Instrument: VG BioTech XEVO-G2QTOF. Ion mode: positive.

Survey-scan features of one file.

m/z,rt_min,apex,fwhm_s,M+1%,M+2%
141.958,2.41,4.0e2,1,-,-
112.076,2.41,4.0e2,1,-,-
365.188,2.42,2.9e2,1,-,-
182.984,2.42,4.6e2,3,-,-
141.962,2.42,4.0e2,1,-,-
130.971,2.42,3.6e2,0,-,-
320.132,2.42,5.8e2,2,-,-
140.070,2.42,5.0e2,4,-,-
559.175,2.42,4.2e2,1,32,-
159.085,2.42,3.3e2,1,-,-
110.020,2.43,3.2e2,1,-,-
385.123,2.43,3.2e2,1,-,-
112.075,2.43,5.4e2,3,-,-
128.950,2.43,4.9e2,1,-,-
141.959,2.43,4.4e2,2,-,-
186.958,2.44,7.4e2,1,-,-
169.051,2.44,3.5e2,1,-,-
223.052,2.44,5.7e2,3,-,-
171.993,2.44,3.3e2,1,-,-
196.065,2.45,3.7e2,1,-,-
358.091,2.45,5.1e2,2,-,-
146.059,2.45,5.2e2,1,-,-
169.048,2.45,4.2e2,1,-,-
161.063,2.46,6.3e2,2,-,-
241.058,2.46,4.2e2,1,-,-
166.085,2.46,4.0e2,1,-,-
223.052,2.46,6.2e2,1,-,-
162.055,2.47,5.9e2,2,-,-
154.991,2.47,3.5e2,2,-,-
146.060,2.47,4.2e2,3,-,-
237.031,2.47,3.8e2,1,-,-
223.056,2.47,6.4e2,0,-,-
109.028,2.47,4.7e2,2,-,-
223.047,2.48,3.2e2,1,-,-
225.075,2.48,5.4e2,3,-,-
317.081,2.48,3.9e2,1,-,-
358.092,2.48,3.7e2,0,-,-
384.118,2.48,3.6e2,1,-,-
333.056,2.48,5.4e2,2,-,-
146.080,2.48,3.4e2,1,-,-
389.037,2.48,3.0e2,1,-,-
240.052,2.49,6.5e2,2,-,-
219.134,2.49,3.0e2,1,-,-
392.105,2.49,2.9e2,1,-,-
440.217,2.49,6.5e2,1,-,-
182.987,2.50,4.6e2,1,-,-
221.121,2.50,3.6e2,1,-,-
169.975,2.50,3.3e2,1,-,-
209.120,2.50,2.9e2,1,-,-
184.097,2.50,5.3e2,2,-,-
182.985,2.51,4.8e2,3,-,-
178.049,2.51,3.1e2,1,-,-
439.212,2.52,4.7e2,1,-,-
154.990,2.53,3.6e2,0,-,-
319.125,2.54,3.4e2,1,-,-
225.071,2.54,3.1e2,0,-,-
147.046,2.54,4.1e2,3,-,-
281.068,2.54,3.0e2,2,-,-
194.138,2.54,7.0e2,2,-,-
174.132,2.54,3.4e2,3,-,-
319.131,2.55,5.3e2,1,-,-
225.079,2.55,3.4e2,1,-,-
175.116,2.55,5.0e2,1,-,-
319.126,2.56,3.1e2,1,-,-
154.991,2.56,4.5e2,2,-,-
225.078,2.56,5.0e2,1,-,-
154.989,2.56,3.3e2,1,-,-
139.087,2.57,3.7e2,1,-,-
158.081,2.57,6.9e2,1,-,-
169.982,2.58,3.0e2,1,-,-
437.155,2.58,4.2e2,1,-,-
206.049,2.58,3.0e2,1,-,-
355.112,2.58,8.5e2,2,-,-
125.024,2.58,3.7e2,2,-,-
158.081,2.59,6.7e2,1,-,-
128.951,2.59,5.5e2,7,-,-
141.960,2.59,3.6e2,0,-,-
169.977,2.60,6.3e2,3,-,-
393.111,2.60,4.4e2,0,-,-
194.117,2.60,3.1e2,1,-,-
469.231,2.60,3.7e2,0,-,-
210.084,2.60,3.4e2,1,-,-
192.145,2.60,5.8e2,2,-,-
130.965,2.60,5.3e2,1,-,-
207.065,2.60,4.9e2,2,-,-
199.061,2.60,4.9e2,3,-,-
155.067,2.61,3.1e2,3,-,-
130.966,2.63,6.0e2,4,-,-
238.103,2.63,3.4e2,2,-,-
141.956,2.64,3.0e2,2,-,-
188.112,2.64,5.0e2,3,-,-
188.108,2.65,4.3e2,1,-,-
154.991,2.66,4.1e2,1,-,-
342.217,2.66,3.1e2,1,-,-
207.066,2.67,3.4e2,1,-,-
319.131,2.67,3.5e2,0,-,-
113.964,2.68,3.4e2,1,-,-
128.949,2.69,4.3e2,1,-,-
298.103,2.69,3.6e2,0,-,-
136.060,2.69,3.9e2,0,-,-
